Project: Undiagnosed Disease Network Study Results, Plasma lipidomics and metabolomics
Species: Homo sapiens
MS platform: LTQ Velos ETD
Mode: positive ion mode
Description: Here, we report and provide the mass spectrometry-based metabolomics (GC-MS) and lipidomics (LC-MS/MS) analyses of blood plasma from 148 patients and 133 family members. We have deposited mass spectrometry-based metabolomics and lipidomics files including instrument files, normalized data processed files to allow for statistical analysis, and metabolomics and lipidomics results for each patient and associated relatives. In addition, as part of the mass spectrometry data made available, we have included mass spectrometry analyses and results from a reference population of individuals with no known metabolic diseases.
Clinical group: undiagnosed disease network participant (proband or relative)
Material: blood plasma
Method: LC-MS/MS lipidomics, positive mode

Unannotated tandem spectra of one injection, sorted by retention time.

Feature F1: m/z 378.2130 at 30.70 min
95.1148 79
99.1259 171
101.1218 86
111.1393 89
113.1459 135
115.1062 139
123.1451 108
141.1725 84
157.1031 166
195.2316 132
248.1953 92
292.9602 90
315.2302 87
318.0560 384
319.1907 255
320.1313 100
334.2338 91
336.2517 113
342.2144 173
343.2586 164
360.1989 999
361.2778 599

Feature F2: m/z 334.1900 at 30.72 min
97.0599 244
101.1357 191
111.0342 122
113.1444 159
115.1386 134
155.1230 107
157.0625 199
169.1955 120
171.1226 120
215.1625 787
249.0523 133
256.1004 107
259.0990 110
274.1483 266
289.0655 144
290.1687 139
292.1776 126
298.0611 121
299.1068 327
305.7183 109
316.2439 999
317.2381 812

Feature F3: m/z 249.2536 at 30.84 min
118.1389 277
132.1332 999
231.1442 94

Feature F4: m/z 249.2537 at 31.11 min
118.1179 281
132.1100 999
231.1688 90

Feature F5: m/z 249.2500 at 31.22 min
118.0812 278
132.1260 999
231.1259 92

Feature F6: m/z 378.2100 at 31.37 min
90.9271 479
97.0644 798
98.9306 462
99.0441 968
99.9828 484
101.0600 931
123.0795 882
141.0918 614
214.9058 471
279.3331 462
301.2841 508
319.1629 574
321.8104 513
327.0401 617
335.8289 999
360.2508 714
366.0388 520

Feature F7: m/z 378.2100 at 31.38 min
97.1162 95
99.1139 186
101.0417 139
111.1373 124
113.1109 136
115.0713 132
123.0289 86
157.1277 98
195.1094 78
248.1188 96
290.2211 69
292.8429 114
318.2065 274
319.0635 236
320.1938 150
332.3214 110
334.1489 97
337.2020 71
342.2580 106
343.1423 117
360.2471 999
361.2139 575

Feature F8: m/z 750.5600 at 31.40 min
424.2252 104
539.2747 139
562.9901 109
620.4811 279
626.6891 273
629.6176 110
636.8850 132
663.5350 173
665.3550 417
676.6038 105
689.6096 259
690.3971 489
691.4232 131
692.5164 315
706.7504 153
713.7489 105
714.5029 212
715.4836 244
731.9421 323
732.7121 999
733.6179 366
741.6444 145

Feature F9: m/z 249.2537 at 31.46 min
118.1091 316
132.1248 999
231.1452 107

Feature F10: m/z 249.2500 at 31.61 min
118.1088 303
132.1480 999
231.1900 85

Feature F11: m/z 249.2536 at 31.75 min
132.1658 999
231.1601 95

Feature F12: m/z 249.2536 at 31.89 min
118.1256 314
132.1119 999
231.1628 107

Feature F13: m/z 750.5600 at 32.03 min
283.1495 103
562.3732 92
590.9910 96
620.4246 212
626.8338 138
634.3943 101
636.5110 91
662.7220 167
663.5744 108
665.2961 311
676.5039 116
689.5585 163
690.4507 546
691.5219 123
692.4779 358
714.3636 129
715.5305 171
720.2278 92
732.0203 232
732.7416 999
733.5463 335
741.7938 100

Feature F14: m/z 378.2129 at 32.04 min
97.0646 847
99.0440 999
102.9092 423
123.0802 641
123.1179 625
147.9092 423
157.0487 466
190.8121 439
298.1495 514
319.0451 487
360.1773 555
360.2321 554
360.2855 475

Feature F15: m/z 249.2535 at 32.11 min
118.1502 288
132.1182 999
231.2224 88

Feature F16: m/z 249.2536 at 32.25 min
118.1356 281
132.1282 999
231.1295 100

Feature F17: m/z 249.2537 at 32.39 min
118.1290 322
132.1132 999
231.1308 90

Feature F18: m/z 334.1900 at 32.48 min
97.1037 149
99.1351 81
101.0860 125
109.1298 105
115.1267 84
123.1539 87
131.0565 95
157.1791 106
169.2017 181
171.1081 248
215.1512 416
249.1331 106
257.1170 81
274.0559 193
275.1841 77
276.1051 135
277.0673 130
289.9689 104
299.2626 134
306.2114 106
316.2006 999
317.1839 442

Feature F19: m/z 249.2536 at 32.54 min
118.1303 311
132.1132 999
231.1595 104

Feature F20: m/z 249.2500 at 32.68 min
118.1320 999
189.0960 55
191.1900 63
203.1385 60
205.1526 48
207.1563 49
221.2785 53
231.1814 428
232.2534 54

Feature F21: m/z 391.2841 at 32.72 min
72.0740 51
97.0852 42
113.0973 347
148.9841 999
150.0114 502
167.0130 189
168.0494 106
261.1036 118
262.1144 149
279.1427 574
280.1475 829
332.1322 156
333.1617 113
334.1808 53
335.1931 54
348.2264 53
351.1927 46
356.2128 46
357.0923 122
373.3961 75
374.3034 397
375.1819 321

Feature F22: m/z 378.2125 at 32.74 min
99.0439 772
113.0601 668
123.0806 999
127.1185 594
128.8274 584
131.9018 521
141.0907 699
142.0989 725
199.1312 723
281.3347 620
318.1602 486
319.1647 568
360.1787 748
360.2616 908

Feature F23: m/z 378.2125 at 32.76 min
97.1285 133
99.0349 179
101.1203 81
111.1161 127
113.0307 121
115.0809 166
123.1642 101
141.1501 159
142.1499 78
156.9839 163
195.0771 122
248.1944 190
290.1973 129
318.0452 645
319.1907 437
320.1966 162
334.1912 106
337.1095 79
342.2981 91
343.2481 242
360.2955 999
361.2419 684

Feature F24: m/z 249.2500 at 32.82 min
118.1208 309
132.1006 999
231.0998 105

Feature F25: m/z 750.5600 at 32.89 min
283.1989 24
508.4301 39
562.4131 27
620.3628 52
626.7883 29
636.4032 32
645.4700 29
662.5397 31
665.2354 107
689.5509 39
690.4077 159
691.4847 32
692.4167 85
693.3083 27
706.5338 32
714.3386 55
715.2166 26
720.4329 40
731.7983 67
732.6172 302
733.5021 96
750.5530 999

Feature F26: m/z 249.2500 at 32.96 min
118.0971 257
132.1316 999
231.1515 111

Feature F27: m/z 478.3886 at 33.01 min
113.1100 25
347.2502 36
349.1553 27
365.2507 28
391.4038 55
393.2188 61
397.1618 39
405.2391 27
415.2905 34
417.3744 28
418.2528 137
419.1055 125
420.1538 99
421.2048 96
433.4523 53
434.5010 35
435.3391 30
442.3935 27
443.1965 75
460.3816 287
461.2785 418
478.3944 999

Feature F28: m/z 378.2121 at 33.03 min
97.0644 552
99.0436 962
112.8659 379
141.0920 627
145.0759 399
151.1757 407
199.0976 428
199.1349 554
317.1448 894
359.2495 458
360.1834 421
360.2571 999

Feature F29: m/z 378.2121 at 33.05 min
99.0934 162
101.0785 78
111.1022 103
113.0913 171
115.1179 144
123.1673 78
141.0993 116
157.1354 82
195.2071 85
290.2754 90
293.1428 144
318.2420 301
319.1598 256
320.2446 212
332.0816 113
333.2720 80
334.3215 122
335.4116 75
342.2332 125
343.2299 146
360.1985 999
361.1605 532

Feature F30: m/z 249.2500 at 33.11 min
118.1447 285
132.1735 999
207.1986 30
231.1671 103

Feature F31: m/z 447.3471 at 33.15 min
85.1038 319
86.1029 55
99.0746 304
100.0925 70
141.1116 875
142.1221 473
149.0019 82
289.1115 734
290.1299 999
307.1383 184
308.1604 353
318.1382 49
371.1813 40
388.1732 65
389.3231 44
390.2174 49
403.1598 59
413.1838 71
429.4801 60
430.3186 230
431.2334 280
447.3437 939

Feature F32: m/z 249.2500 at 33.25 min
118.1064 295
132.0973 999
231.1354 107

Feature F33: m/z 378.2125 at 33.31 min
97.1308 99
99.0705 217
111.1302 75
114.9550 153
123.0456 103
157.0363 109
191.1987 77
195.1525 98
248.1936 205
290.3209 128
293.2433 85
314.9626 153
317.0043 121
318.1560 296
319.1984 309
320.1702 137
334.1832 130
336.1696 99
342.0779 86
343.2010 140
360.2513 999
361.1458 618

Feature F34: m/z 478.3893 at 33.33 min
348.3181 86
363.2912 76
365.2958 80
391.2758 116
393.1594 154
405.1474 92
417.3661 114
418.2038 337
419.2590 358
420.2287 149
421.2500 283
433.4112 152
434.0713 134
435.2175 117
436.3716 80
442.2538 112
443.2611 208
459.6574 128
460.3323 682
461.2437 999
462.2840 74
469.7205 96

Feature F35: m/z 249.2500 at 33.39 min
118.1364 238
132.1376 999
231.1699 97

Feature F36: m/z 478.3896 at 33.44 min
305.1522 70
365.2042 120
391.3523 101
393.1321 165
394.1803 68
397.1623 75
404.4086 71
405.3276 68
415.2738 70
417.3433 75
418.3223 364
419.2090 365
420.1938 202
421.2180 287
433.4069 131
435.2144 142
442.3940 116
443.2521 162
459.6628 200
460.4523 715
461.3075 999
462.1764 74

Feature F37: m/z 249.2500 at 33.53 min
118.1394 311
132.1511 999
189.1304 34
231.1812 103

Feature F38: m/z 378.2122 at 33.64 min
97.0834 108
99.1129 164
101.1195 82
113.0986 138
115.1250 111
123.0954 156
141.1100 110
157.1377 163
248.1231 157
290.1616 72
293.2395 111
315.2672 74
318.3094 308
319.2145 241
320.1707 142
321.2405 73
332.2929 62
334.2740 93
342.2390 120
343.1978 103
360.1637 999
361.1771 529

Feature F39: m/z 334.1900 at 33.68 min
97.1150 204
99.1049 71
109.1192 150
113.1236 71
123.1456 114
141.1062 62
149.0712 68
157.1223 138
167.1750 94
169.1736 136
171.0994 104
215.1931 452
221.1152 68
274.3220 218
274.9996 75
276.2260 187
288.3114 92
292.3578 114
298.1328 117
299.1063 174
316.1858 999
317.1302 366

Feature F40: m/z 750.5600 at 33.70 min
465.3176 117
466.1734 104
479.3704 171
620.4832 233
626.5953 172
634.3951 145
649.3394 114
665.1970 463
676.2246 197
687.1137 121
689.6513 175
690.4225 561
691.1129 161
692.1932 386
704.5825 97
706.5235 104
714.3358 255
715.3212 316
723.6577 97
731.7211 293
732.5861 999
733.4592 529

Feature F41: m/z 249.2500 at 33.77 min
118.1370 286
132.1763 999
231.2051 115

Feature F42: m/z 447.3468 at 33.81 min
85.0934 335
99.1125 237
100.1084 62
141.1088 813
142.1215 433
149.1076 73
289.2169 550
290.1484 999
307.1696 146
308.2062 300
318.2860 50
363.0412 45
388.1393 61
389.1155 45
390.2288 60
403.2598 36
404.2601 32
413.3190 58
430.1531 248
431.2297 226
439.7623 52
447.3420 893

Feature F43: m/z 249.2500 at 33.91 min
118.1348 281
132.1317 999
231.2450 102

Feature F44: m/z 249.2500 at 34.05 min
118.1466 289
132.1225 999
231.1306 96
